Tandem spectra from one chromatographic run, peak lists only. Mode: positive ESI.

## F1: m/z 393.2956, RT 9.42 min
mz,intensity
130.0793,4
149.0233,100
150.0260,13
150.0510,6
151.0285,6
174.9852,6
178.1176,4
184.8818,4
281.1727,5
393.2965,20

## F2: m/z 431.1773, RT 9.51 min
mz,intensity
109.0804,6
187.0993,5
210.9931,6
233.0944,5
267.1059,5
391.2760,5
416.1504,13
428.3519,5
429.3046,6
431.1764,100

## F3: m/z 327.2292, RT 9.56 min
mz,intensity
97.1019,14
109.1023,16
137.0880,11
148.0828,12
230.1959,11
268.1469,11
284.2996,16
324.3212,10
325.3252,24
327.2268,100

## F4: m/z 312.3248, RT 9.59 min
mz,intensity
116.1062,7
124.0966,11
135.0453,9
147.1191,7
149.0615,7
181.1011,7
185.1304,7
213.1176,8
229.1477,7
312.3244,100

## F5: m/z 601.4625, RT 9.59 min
mz,intensity
90.9780,3
137.1299,3
177.1188,3
190.9023,3
233.0752,3
249.1171,3
285.8224,4
297.1581,3
374.3170,3
601.4633,100

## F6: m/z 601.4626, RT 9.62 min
mz,intensity
80.9525,5
124.0944,4
141.0991,4
227.1121,4
267.1047,4
285.8203,4
312.2961,4
480.4783,3
597.5847,4
601.4623,100

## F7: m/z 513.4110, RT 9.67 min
mz,intensity
133.0982,1
257.2325,2
318.9065,1
322.2555,2
340.0580,2
372.1242,1
423.3799,1
511.3892,2
511.5067,2
513.4100,100

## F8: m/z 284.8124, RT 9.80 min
mz,intensity
105.0689,93
121.0641,67
130.0680,65
177.1321,61
186.1434,61
187.1455,62
197.1309,66
210.8879,89
215.8900,100
274.9075,67

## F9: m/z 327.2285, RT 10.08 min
mz,intensity
124.0879,10
125.0974,10
165.1080,11
235.2054,12
257.2647,10
270.1267,9
271.2027,10
271.2812,10
285.3000,9
327.2294,100

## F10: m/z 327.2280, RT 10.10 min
mz,intensity
85.0285,9
114.9686,14
151.1536,11
153.0831,12
217.1137,10
243.2013,9
284.2936,9
285.2980,10
325.2212,11
327.2305,100

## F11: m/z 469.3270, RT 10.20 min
mz,intensity
184.8820,77
185.1172,97
190.9006,100
191.9071,81
227.1365,77
312.2404,77
339.0403,85
429.3278,92
467.3627,93
467.5320,77

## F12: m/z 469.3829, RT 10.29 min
mz,intensity
81.0708,14
101.0382,10
136.0685,11
177.0424,10
203.0515,11
273.0522,12
329.1690,10
345.2224,10
466.5410,18
469.3824,100

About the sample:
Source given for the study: environmental samples
MS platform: maXis
Preparation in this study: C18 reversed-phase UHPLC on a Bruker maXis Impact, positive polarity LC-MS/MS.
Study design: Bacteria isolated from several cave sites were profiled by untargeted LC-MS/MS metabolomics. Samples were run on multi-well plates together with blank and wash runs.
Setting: cave
Material: bacterial isolate
Data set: Cave Bacteria Metabolic Profiling
